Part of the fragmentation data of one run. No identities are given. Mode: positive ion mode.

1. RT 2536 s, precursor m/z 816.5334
Product m/z  int
184.0001     61
253.1857     19
265.1760     8
289.0999     8
307.1598     7
318.2227     8
341.3836     13
376.2651     7
392.3137     100
407.3003     8
416.2267     10
425.2675     18
461.3911     29
463.3317     40
503.5142     15
548.3303     17
590.5168     6
603.8729     8
612.5464     7
626.5544     20
631.7749     29
638.7604     9
639.7225     7
644.4843     34
656.5917     18
657.6243     8
670.5244     14
675.5633     55
756.7712     7
757.6880     19
772.6934     7
780.7280     9
782.7067     7
784.6577     15
798.6311     90
799.6957     11

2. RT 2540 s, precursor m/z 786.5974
Product m/z  int
184.0495     100
185.0518     5
520.4710     9
522.5761     8
601.7166     17
627.8331     7
645.6759     37
768.7137     50

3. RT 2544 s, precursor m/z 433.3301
Product m/z  int
85.0714      46
99.0621      18
127.0549     68
141.0789     74
149.0000     11
275.1409     91
289.1275     100
293.2740     26
307.2654     26
415.4821     4

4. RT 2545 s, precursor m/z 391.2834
Product m/z  int
71.0388      11
113.0872     28
148.9406     89
166.9300     24
261.0369     17
279.1464     100

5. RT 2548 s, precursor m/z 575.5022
Product m/z  int
123.0337     12
135.0109     25
137.0959     12
149.0589     9
163.0995     12
175.0842     17
177.1236     15
191.1360     11
203.2293     9
219.2331     12
235.1418     13
237.2215     54
239.2116     51
245.2265     11
247.2918     10
263.2463     100
265.2508     74
285.0389     9
313.3448     19
319.3367     94
321.3562     24
335.0414     42
339.3221     30
375.9467     12
440.1233     9
451.0159     18
471.8563     15
500.6028     8
501.6734     28
506.9492     27
519.5777     11
522.1531     40
533.8843     11
544.9750     15
550.5951     17
557.6882     14

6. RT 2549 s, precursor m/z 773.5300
Product m/z  int
184.0600     100
185.0909     9
337.3423     52
339.3659     75
383.3712     12
390.3010     31
391.4088     20
419.3582     4
519.5536     5
588.7349     6
601.7270     17
632.6549     21
649.6974     11
650.7743     6
675.6947     7
713.9366     5
714.7275     7
731.7029     4
737.8533     11
754.8516     6
755.7421     46
756.7443     11
764.1224     5

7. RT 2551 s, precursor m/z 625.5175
Product m/z  int
91.0539      22
93.0696      20
95.0852      35
97.0646      5
97.1009      14
105.0697     19
107.0853     15
109.1010     21
111.1167     7
117.0697     8
119.0854     28
121.1011     27
123.1167     9
131.0854     11
133.1012     21
135.1168     22
137.1326     4
145.1010     7
147.1167     10
149.1324     11
157.1010     5
161.1322     6
163.1481     6
171.1166     5
175.1478     6
203.1792     21
247.2420     7
265.2524     16
269.2267     8
339.2893     100
393.3002     11
625.5184     41

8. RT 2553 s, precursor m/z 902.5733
Product m/z  int
287.0034     100
526.2810     7
603.6721     20
620.1232     13
621.5176     9
625.5380     8
641.6469     9
642.7985     16
647.4119     24
650.4251     8
670.6925     8
700.4814     8
717.6057     9
729.5787     8
730.6984     18
738.6741     11
742.7060     16
775.2155     11
783.2313     16
785.7832     11
796.8054     18
812.5950     8
814.9436     8
817.6390     46
818.4867     9
839.8796     17
842.8516     13
843.7913     17
844.8043     30
857.7211     9
866.7086     11
877.7468     15
884.6629     52
885.5351     46
889.0566     8
892.7100     8

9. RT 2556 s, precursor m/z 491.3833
Product m/z  int
123.1506     13
145.1793     7
149.0900     6
166.9429     14
193.0070     4
227.1840     4
248.2130     5
255.0544     11
263.2018     9
270.2339     43
271.2526     12
281.2551     4
312.9358     5
318.1137     5
329.3157     7
334.9632     15
344.2826     8
385.7474     5
389.2929     6
408.4566     9
410.4376     6
415.3775     9
433.3240     11
435.3963     5
446.3907     11
447.4245     4
455.5063     9
457.4851     13
459.3067     10
462.4539     8
463.5112     10
470.7112     10
473.5423     100
474.3572     66
475.1125     5
482.7798     39

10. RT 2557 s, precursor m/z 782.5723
Product m/z  int
184.0292     71
542.5409     9
599.6024     8
641.6531     32
723.6814     34
764.7119     100

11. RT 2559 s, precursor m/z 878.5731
Product m/z  int
287.0378     100
407.3406     13
540.3256     22
569.3125     16
577.7223     30
579.8815     15
581.2531     14
597.4819     22
608.4221     14
615.7281     14
616.4680     14
618.6655     15
623.2341     31
625.4417     17
665.6897     13
679.7366     15
711.8892     18
717.4332     13
726.5598     13
733.6622     16
737.6461     16
745.4936     14
755.8667     14
791.7573     28
793.6563     16
800.8024     14
818.4518     28
819.7565     38
820.7593     79
825.7344     13
835.6404     18
842.6335     18
846.7185     20
848.8866     26
860.6360     41
861.7681     40

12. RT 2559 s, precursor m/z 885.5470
Product m/z  int
135.1166     5
153.0918     4
184.0731     21
189.1623     6
208.9912     4
269.2271     16
283.0187     85
284.0228     25
285.0237     14
287.2372     16
305.2421     5
339.2888     43
343.2630     15
602.5147     6
603.5258     17
625.5181     100

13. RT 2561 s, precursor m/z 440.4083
Product m/z  int
283.2628     18
300.2893     21
340.3207     90
440.4095     100

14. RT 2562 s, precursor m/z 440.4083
Product m/z  int
283.2750     13
300.2870     19
340.3659     100
384.3961     8

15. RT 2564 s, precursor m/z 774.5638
Product m/z  int
183.9894     100
185.0499     18
634.7112     6
757.7051     37

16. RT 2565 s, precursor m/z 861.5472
Product m/z  int
342.4246     12
425.2602     10
505.3960     19
523.3804     7
548.5294     27
581.4533     11
599.4053     9
600.6927     14
601.6164     100
602.4316     12
608.6249     8
671.6746     18
676.7746     20
683.6816     11
686.6650     12
699.5847     18
701.6669     41
714.6004     6
715.7349     18
743.8115     8
761.6368     10
763.6974     7
765.7095     7
770.6165     6
771.6326     7
774.8083     8
799.8204     10
801.1744     12
802.7585     29
803.8120     24
811.9597     7
818.7991     7
826.8674     7
829.7159     17
843.7323     52
844.8041     15

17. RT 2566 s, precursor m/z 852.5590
Product m/z  int
184.0530     26
341.3724     6
461.5155     7
463.3228     7
467.4883     7
500.9203     6
528.4998     5
571.3648     5
575.7653     9
576.7464     7
582.3929     15
587.0461     6
596.3762     8
601.6288     5
653.6771     7
665.7864     13
667.6823     99
680.5596     5
686.6596     5
711.3496     22
718.5411     6
724.0681     10
729.6560     14
747.6597     5
751.6758     6
754.6425     12
765.5219     100
767.3827     5
776.5408     11
778.6733     8
790.8764     11
791.6366     9
793.6042     28
794.5856     46
820.6922     13
834.8294     58

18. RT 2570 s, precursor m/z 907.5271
Product m/z  int
265.0091     4
283.0190     100
286.9902     4
339.2892     9
625.5182     11
647.5009     15

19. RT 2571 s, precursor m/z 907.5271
Product m/z  int
283.0182     19
625.6912     11
647.6599     100
889.6660     4

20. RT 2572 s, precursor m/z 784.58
Product m/z  int
184.0144     100
599.7423     14
643.6520     28
686.7072     4
724.8120     6
725.6750     10
766.7205     69

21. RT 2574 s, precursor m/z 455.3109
Product m/z  int
141.1686     13
170.9704     12
184.1361     9
194.0551     12
211.0938     7
245.1836     6
251.1036     8
267.1124     11
279.2598     7
281.0414     8
282.7997     13
284.2198     8
286.2675     9
313.3730     8
315.3128     68
325.2744     19
326.2858     15
329.1375     100
330.1798     24
336.7552     21
341.3515     23
342.2769     7
357.3925     6
359.3968     14
362.2569     8
367.4104     12
377.3985     22
393.6720     12
395.4410     23
396.0525     19
397.3810     33
399.3001     25
409.3099     6
436.8500     44
437.4955     48
446.9533     25

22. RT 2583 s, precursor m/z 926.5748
Product m/z  int
240.1999     17
523.7025     23
577.3699     17
613.3357     39
614.3484     26
625.8250     34
628.2676     15
640.4448     29
643.2930     30
646.5076     16
664.6909     21
666.0383     26
666.7437     34
670.1740     20
704.0125     18
777.4581     35
780.6705     16
785.7542     15
794.6641     24
814.7807     19
822.9839     14
836.6013     21
839.4157     36
840.7056     17
841.7584     18
850.9336     21
863.8090     34
866.5276     44
867.6690     23
868.8457     20
876.1129     30
883.9050     27
890.6678     25
891.4598     26
895.2880     15
908.7366     100

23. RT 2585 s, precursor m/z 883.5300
Product m/z  int
283.0285     60
284.0753     4
601.5536     29
621.5922     11
622.6229     10
623.6626     100
641.7120     6
721.5773     4
865.5903     12

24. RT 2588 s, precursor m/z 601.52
Product m/z  int
135.0789     4
149.1256     6
163.1671     6
175.1608     4
203.1447     5
245.2529     8
247.3096     9
263.2424     27
265.2525     38
269.2634     6
270.2522     7
313.3302     68
314.3404     100
315.3193     42
319.2865     32
321.3663     7
509.6931     4
527.5740     13
545.6639     5

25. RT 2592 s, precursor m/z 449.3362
Product m/z  int
135.1603     4
141.0854     13
167.1931     10
218.9785     5
224.1313     5
235.1534     4
239.2307     7
290.9073     36
294.2390     7
297.3378     8
308.2716     23
309.2432     34
312.3438     6
313.3157     13
329.3045     8
338.3629     9
348.2639     19
361.3682     7
375.2259     10
383.6531     5
389.2880     18
395.4269     6
407.3099     6
408.4013     14
413.4546     12
414.4808     5
417.6763     6
421.4949     5
431.4878     100
432.3283     7
433.2568     11

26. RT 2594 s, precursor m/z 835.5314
Product m/z  int
184.0833     16
482.5521     4
555.4035     5
575.7098     17
579.4426     5
650.5850     100
651.6081     5
694.7553     9
696.7170     6
737.8734     4
748.8037     5
776.0093     6
776.8027     22
777.8984     9
817.8204     43

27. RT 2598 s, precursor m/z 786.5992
Product m/z  int
184.0027     100
185.0326     6
520.4903     11
522.4296     11
601.7180     8
627.6809     8
645.6370     15
663.5173     5
688.5670     5
743.6700     7
768.6983     94

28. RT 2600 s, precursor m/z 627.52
Product m/z  int
339.3610     48
340.3531     84
341.3717     100
344.3486     5
609.6282     4

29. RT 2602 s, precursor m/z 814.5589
Product m/z  int
183.9970     33
594.5127     6
629.6884     22
673.6527     6
778.7335     32
780.7177     27
796.6757     100

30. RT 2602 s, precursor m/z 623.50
Product m/z  int
91.0538      10
93.0695      8
95.0852      17
97.1008      3
105.0697     8
107.0852     6
109.1009     9
117.0695     6
119.0853     10
121.1007     5
123.1166     5
129.0698     3
131.0853     11
133.1009     7
135.1166     3
143.0848     3
145.1013     8
147.1172     3
155.0860     1
157.1014     3
159.1170     4
161.1322     4
169.1010     2
171.1169     3
173.1328     2
199.1491     2
201.1638     4
221.2279     2
239.2372     9
249.0149     1
267.7201     1
313.2732     4
385.3766     1
511.2588     3
567.3323     2
623.5029     100

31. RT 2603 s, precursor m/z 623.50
Product m/z  int
129.0581     5
141.0674     6
145.0997     7
147.1889     6
157.0997     6
159.0816     9
161.0970     5
165.1716     6
169.0923     10
171.0417     10
173.1058     9
185.0674     13
195.1579     5
197.2078     9
199.1505     13
201.1392     7
211.1625     17
221.1833     6
223.1902     7
225.1536     6
237.1484     8
239.2462     20
241.0877     6
251.2170     7
253.1771     9
293.3151     5
311.3108     5
313.3219     100
337.3685     11
339.3653     9
367.3298     32
475.3782     5
567.3775     33
587.6650     7
605.6579     17
606.6055     8

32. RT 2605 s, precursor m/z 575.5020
Product m/z  int
121.0596     6
123.1420     9
133.0718     9
135.0552     11
137.1058     15
145.0336     5
147.0484     7
149.0981     12
151.0960     8
161.0688     13
163.1259     20
165.2048     5
171.1356     4
175.1243     14
177.1485     14
189.1148     11
191.2412     7
221.2074     13
235.2386     5
237.2611     9
239.2650     58
245.2495     24
249.2460     9
263.2621     100
265.2903     10
279.3167     4
283.2711     4
301.3023     6
313.3407     11
319.3268     95
335.3716     7
339.4048     5
483.6952     5
519.6212     12
557.7249     5

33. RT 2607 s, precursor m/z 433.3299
Product m/z  int
85.0362      38
99.1147      14
127.0565     53
141.0286     75
148.9039     21
275.1492     93
289.0980     100
293.1520     16
307.1994     13
415.4785     4

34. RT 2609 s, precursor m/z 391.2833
Product m/z  int
148.9807     99
167.0539     26
261.2264     13
279.1844     100

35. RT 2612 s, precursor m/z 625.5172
Product m/z  int
91.0539      24
93.0696      20
95.0853      37
97.0647      4
97.1009      13
105.0696     21
107.0854     16
109.1010     24
111.1167     7
117.0697     9
119.0854     27
121.1012     29
123.0805     4
123.1167     10
131.0855     13
133.1012     21
135.1168     22
137.1323     4
143.0855     5
145.1012     9
147.1170     10
149.1326     12
157.1012     7
159.1172     6
161.1328     6
163.1481     6
171.1167     7
175.1477     4
185.1326     5
203.1791     21
247.2417     8
265.2526     16
269.2263     6
339.2893     100
393.2997     10
625.5182     48

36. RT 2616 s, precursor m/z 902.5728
Product m/z  int
287.0482     100
303.1355     14
309.0348     17
456.5500     30
470.4637     22
539.4635     13
603.7303     42
625.8333     11
639.6644     36
642.0741     12
642.6858     25
647.4558     13
649.7966     20
706.8682     11
707.5588     12
717.6486     16
719.5731     21
741.6219     16
750.6096     16
770.7956     15
783.5964     13
786.3283     32
814.7620     19
815.6354     21
829.6971     16
840.1460     12
842.2178     11
842.8737     28
843.9645     31
844.7358     81
858.2240     11
866.8525     28
870.8835     48
881.9571     15
884.7673     49
885.7871     46

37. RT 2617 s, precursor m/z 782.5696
Product m/z  int
183.9880     95
391.3044     6
392.3609     4
542.3806     6
544.3395     9
599.6890     7
641.5862     29
723.0002     6
723.6193     34
764.6276     100

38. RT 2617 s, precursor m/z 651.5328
Product m/z  int
91.0539      100
93.0695      63
95.0852      98
97.1008      24
105.0446     11
105.0697     63
107.0853     34
109.1010     56
111.1169     12
115.0542     10
117.0697     54
119.0854     50
121.1009     26
123.1164     18
128.0620     7
129.0698     30
131.0854     76
133.1011     32
135.1169     14
141.0707     8
143.0854     22
145.1012     48
147.1165     15
155.0853     12
157.1013     16
159.1170     27
161.1331     10
169.1007     9
171.1165     15
173.1325     14
183.1166     7
185.1327     13
199.1486     9
201.1640     7
341.3042     13
651.5361     13

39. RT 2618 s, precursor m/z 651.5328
Product m/z  int
141.0471     6
143.0350     9
145.0477     7
155.1187     5
157.0019     9
159.1292     9
169.0566     7
171.1352     8
173.0883     9
181.1756     6
183.0880     10
185.1519     8
187.0114     6
197.1209     7
199.0997     11
201.1111     12
209.1492     7
211.1506     9
213.2014     7
223.1633     5
225.1766     9
237.2444     6
239.1382     6
249.2682     5
251.2473     7
253.2572     7
267.2372     10
293.2653     14
311.3043     10
339.3889     8
341.3334     100
365.3799     8
367.3272     21
369.3512     8
383.3000     6
633.6537     7

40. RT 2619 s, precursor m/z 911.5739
Product m/z  int
460.4196     4
467.4017     4
625.5427     8
627.7140     5
649.7037     8
650.6183     5
651.6993     100
753.0318     6
779.8082     5
794.7272     5
811.7586     4
826.7214     6
836.1610     5
852.5480     8
853.9661     7
875.6763     10
880.9640     4
883.7994     4
893.7224     23
894.6907     11

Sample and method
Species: Papio anubis
Mass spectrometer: LTQ Orbitrap Velos (Thermo Scientific)
Material: fetal cardiac tissue
Study: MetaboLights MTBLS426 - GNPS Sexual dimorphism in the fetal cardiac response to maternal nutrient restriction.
